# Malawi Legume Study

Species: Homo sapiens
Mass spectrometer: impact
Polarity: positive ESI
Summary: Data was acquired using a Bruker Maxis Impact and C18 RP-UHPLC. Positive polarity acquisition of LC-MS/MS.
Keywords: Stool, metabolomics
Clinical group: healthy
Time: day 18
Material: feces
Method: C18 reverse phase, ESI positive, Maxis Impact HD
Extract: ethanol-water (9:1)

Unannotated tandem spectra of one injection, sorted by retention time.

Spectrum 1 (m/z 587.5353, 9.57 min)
m/z, I
184.897, 39
193.071, 25
206.136, 26
216.924, 33
226.951, 26
237.116, 26
249.100, 30
250.173, 26
285.112, 23
316.161, 25
352.894, 28
418.990, 33
422.157, 34
441.003, 27
491.857, 27
584.391, 100
585.435, 33
585.584, 25

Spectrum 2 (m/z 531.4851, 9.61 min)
m/z, I
82.946, 2
90.977, 7
101.069, 2
158.965, 8
184.891, 2
213.988, 2
216.923, 3
226.952, 32
331.124, 2
362.928, 3
366.969, 2
406.705, 2
464.970, 2
485.927, 2
488.101, 2
529.430, 4
529.528, 2
531.486, 100

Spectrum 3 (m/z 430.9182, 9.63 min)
m/z, I
90.974, 18
123.083, 7
158.963, 35
163.111, 6
165.091, 22
169.032, 6
170.967, 6
203.129, 7
226.908, 9
226.951, 100
248.175, 7
260.940, 11
362.920, 7
407.038, 8
410.207, 7
428.302, 13
429.274, 18
429.326, 17

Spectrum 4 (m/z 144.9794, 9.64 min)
m/z, I
121.966, 100
123.965, 5
131.962, 10
144.982, 21

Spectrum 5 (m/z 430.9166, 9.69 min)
m/z, I
90.976, 27
109.100, 9
136.121, 7
158.961, 11
163.110, 11
226.952, 100
229.003, 8
261.076, 7
295.106, 9
316.927, 8
320.849, 9
365.011, 8
370.984, 8
377.304, 8
428.237, 12
428.309, 16
429.308, 20
429.371, 17

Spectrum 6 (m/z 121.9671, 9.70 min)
m/z, I
121.966, 100
122.098, 28

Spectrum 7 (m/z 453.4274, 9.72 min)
m/z, I
80.947, 65
95.085, 44
138.123, 55
164.114, 40
169.033, 45
184.137, 47
208.932, 42
216.917, 50
237.110, 40
253.930, 45
270.320, 95
283.113, 42
413.371, 82
423.066, 37
436.416, 60
438.402, 42
451.241, 71
451.301, 100

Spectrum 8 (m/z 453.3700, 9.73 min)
m/z, I
90.980, 59
121.059, 41
123.093, 91
148.932, 39
151.121, 39
157.130, 48
218.927, 100
270.324, 69
278.150, 50
315.203, 52
321.876, 46
336.173, 44
337.239, 52
397.001, 61
436.355, 41
436.411, 41
437.416, 63
451.191, 41

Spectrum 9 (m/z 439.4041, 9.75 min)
m/z, I
105.007, 3
115.083, 6
137.057, 4
162.131, 4
181.075, 3
226.946, 3
230.892, 3
231.184, 4
249.113, 3
271.120, 4
273.168, 4
274.167, 3
279.201, 3
284.215, 4
350.033, 3
380.063, 3
437.229, 6
439.406, 100

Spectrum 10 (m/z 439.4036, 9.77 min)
m/z, I
87.046, 3
123.026, 3
147.013, 3
184.897, 3
190.954, 4
209.081, 3
225.076, 3
227.007, 3
261.161, 3
301.163, 3
368.999, 3
370.001, 4
396.795, 3
425.204, 3
436.984, 4
437.190, 6
437.224, 5
439.407, 100

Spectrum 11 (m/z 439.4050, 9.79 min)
m/z, I
96.067, 1
135.004, 2
137.108, 1
147.120, 1
151.013, 1
163.117, 1
190.031, 2
200.977, 1
201.046, 2
219.180, 1
221.916, 1
233.176, 1
259.001, 3
354.969, 1
437.216, 2
437.503, 2
437.789, 1
439.404, 100

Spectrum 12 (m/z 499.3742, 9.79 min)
m/z, I
87.043, 11
90.977, 14
104.993, 35
119.007, 22
158.966, 24
169.056, 14
184.891, 10
226.949, 100
264.959, 10
289.003, 9
362.926, 17
431.296, 12
450.924, 11
496.652, 10
496.843, 11
497.317, 16
497.357, 12
499.375, 67
